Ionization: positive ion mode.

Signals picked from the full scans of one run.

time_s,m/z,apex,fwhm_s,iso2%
250,618.055,8.7e1,4,-
250,565.116,6.4e3,2,-
250,566.145,3.5e3,5,7
250,547.132,4.2e2,4,-
250,1694.415,1.0e2,3,-
250,1151.267,8.9e1,4,32
251,587.123,1.3e2,6,-
251,1182.194,9.2e1,4,-
254,595.151,2.0e3,4,-
256,237.186,9.3e1,4,-
257,597.886,1.0e2,3,-
258,595.124,7.2e3,2,-
258,596.158,4.2e3,3,8
258,433.106,3.9e2,3,-
258,648.066,2.1e2,4,-
258,1242.212,1.7e2,4,-
258,617.134,1.6e2,5,-
258,552.304,9.0e1,2,-
260,338.079,1.6e2,3,-
261,480.210,1.0e3,4,-
263,395.084,9.2e1,4,-
263,179.066,1.8e2,3,-
263,566.147,1.1e2,5,-
264,758.185,3.2e3,3,8
264,779.169,8.8e1,3,-
265,787.189,6.4e3,4,13
265,647.144,1.0e2,3,-
266,626.168,3.1e3,3,-
266,482.226,9.7e2,3,-
266,463.114,1.7e2,3,-
266,678.070,1.2e2,4,-
266,679.074,8.8e1,4,-
266,819.180,9.4e1,5,-
267,535.132,8.5e2,3,9
268,480.212,8.9e2,3,-
269,579.162,1.4e2,8,-
270,482.226,6.8e2,3,-
270,496.202,1.0e2,3,-
270,771.194,9.9e1,5,-
271,801.201,1.0e2,3,-
272,683.129,1.4e3,4,10
272,653.122,1.8e2,3,-
272,715.122,1.0e2,3,-
273,279.165,1.4e2,3,-
274,433.103,5.7e2,3,-
275,757.183,2.4e2,4,-
275,496.205,8.9e1,4,-
277,158.960,9.4e1,6,-
278,577.148,9.5e1,6,-
278,347.161,2.0e2,3,-
279,339.064,3.0e2,4,-
280,503.178,8.5e2,4,-
280,323.121,1.9e2,3,-
280,341.131,1.8e2,4,-
280,669.148,1.7e2,3,-
280,538.216,1.4e2,4,-
280,543.174,9.4e1,3,-
280,757.183,5.7e2,4,14
280,593.134,2.2e2,4,-
281,520.180,9.8e1,4,-
281,787.191,1.7e2,3,-
282,147.039,3.2e2,4,-
282,331.152,1.3e2,4,-
283,463.111,3.5e2,4,-
285,449.099,4.3e2,3,-
285,339.067,1.5e2,3,-
287,321.053,1.6e2,3,-
288,577.146,1.4e2,5,-
291,147.040,1.3e2,4,-
291,801.198,8.7e3,4,12
291,805.194,1.2e2,4,-
292,742.187,2.9e3,4,-
292,493.120,1.2e3,4,8
293,771.170,1.1e4,2,-
293,772.198,5.6e3,5,9
293,331.071,1.2e3,4,5
293,1541.378,9.6e1,3,-
293,793.175,1.4e2,4,-
293,824.117,1.0e2,4,-
294,825.115,9.8e1,5,34
295,385.119,1.8e2,3,-
295,509.119,1.1e2,4,-
295,655.174,6.6e2,3,-
297,207.061,2.0e2,4,-
297,515.141,1.8e2,5,-
298,567.155,1.2e2,4,-
299,347.069,2.0e2,4,-
300,671.171,2.9e2,5,-
300,347.072,2.0e2,6,-
300,594.255,9.6e1,16,-
302,639.176,1.8e3,4,10
303,655.171,1.4e2,3,-
304,609.166,1.0e2,4,-
305,509.121,1.3e2,4,-
306,577.141,1.2e3,4,10
306,347.073,1.4e2,4,-
306,347.068,1.2e2,4,-
307,626.162,2.3e2,5,-
307,625.161,6.4e2,4,11
307,317.022,1.2e2,6,-
308,741.186,1.1e3,4,-
308,317.026,1.4e2,4,-
308,569.177,1.1e2,4,-
308,552.244,9.5e1,5,-
309,801.206,2.0e2,6,-
310,771.194,8.3e2,5,15
312,158.959,1.1e2,27,-
315,353.078,4.7e2,7,-
316,859.173,6.4e2,4,-
318,331.075,1.3e2,5,-
318,493.102,4.5e3,3,-
318,494.116,2.1e3,4,-
318,985.240,1.8e3,4,18
318,1038.152,1.4e2,4,-
319,495.131,6.6e2,5,-
319,492.115,1.4e2,5,-
319,829.169,1.1e2,6,27
320,214.173,3.1e2,5,-
321,463.114,3.2e2,4,-
321,507.102,1.6e2,4,-
328,659.181,1.2e2,6,-
331,744.195,1.1e2,4,-
331,493.121,1.1e3,5,8
331,831.214,6.2e2,5,-
331,745.185,1.8e2,3,-
331,331.075,1.5e2,4,-
332,719.201,4.8e2,4,14
333,689.191,1.2e3,5,-
339,719.205,2.6e2,5,13
339,659.182,1.9e2,5,-
341,801.206,5.2e2,5,-
342,567.155,1.4e2,4,-
343,773.242,1.0e2,4,-
344,689.191,1.3e3,5,12
344,771.201,1.0e2,5,-
347,411.028,6.4e2,5,-
348,331.074,1.1e2,4,-
349,579.120,2.3e2,6,-
351,557.155,1.6e2,5,-
362,158.958,1.3e2,59,-
364,699.175,1.8e2,5,-
366,775.193,9.7e1,7,-
367,689.194,3.3e2,6,-
380,399.194,1.3e2,6,-
383,796.251,1.7e2,6,-
384,761.213,6.0e2,7,14
385,557.154,2.9e2,7,13
385,801.207,1.8e2,6,-
390,419.092,9.1e1,6,-
425,331.073,6.1e2,8,-
427,528.146,1.1e2,8,-
428,527.143,3.8e2,8,-
428,711.360,2.9e2,7,-
429,351.205,7.0e2,8,-
429,364.127,2.1e2,8,-
429,276.199,1.6e2,8,-
429,713.365,1.4e2,7,-
429,275.192,6.6e2,8,-
429,710.355,3.8e2,7,-
430,293.204,4.4e2,9,-
430,679.427,1.1e2,7,-
430,712.365,8.8e1,5,-
430,352.214,1.6e2,6,-
431,195.133,1.8e2,8,-
432,383.146,1.0e2,8,-
438,527.145,2.6e2,8,-
444,158.958,1.5e2,91,-
452,165.125,9.0e1,9,-
454,353.221,7.8e2,8,-
454,195.133,3.1e2,9,-
455,714.387,4.7e2,7,27
455,717.397,1.8e2,7,-
455,149.129,1.1e2,8,-
455,612.284,1.0e2,3,-
455,366.144,1.0e2,6,-
455,295.221,4.5e2,9,-
455,277.211,3.1e2,7,-
455,266.055,1.0e2,7,-
456,307.084,1.1e2,8,-
460,161.126,4.2e2,9,-
460,598.301,3.7e2,3,-
460,599.311,2.4e2,4,-
460,237.142,1.1e2,8,-
461,179.135,5.5e2,7,-
461,197.148,1.9e2,9,-
461,271.083,1.1e2,10,-
462,180.142,1.2e2,7,-
462,485.235,1.1e2,7,-
462,482.223,4.8e2,8,-
463,483.228,2.6e2,7,-
463,238.061,1.6e2,9,-
463,279.086,1.4e2,9,-
464,269.078,1.6e2,9,-
464,271.078,1.1e2,5,-
531,111.016,1.1e2,71,-
544,432.231,1.8e2,14,-
544,404.203,1.5e2,8,-
544,795.328,1.3e2,7,20
545,387.171,9.7e2,12,-
545,121.063,8.7e1,11,-
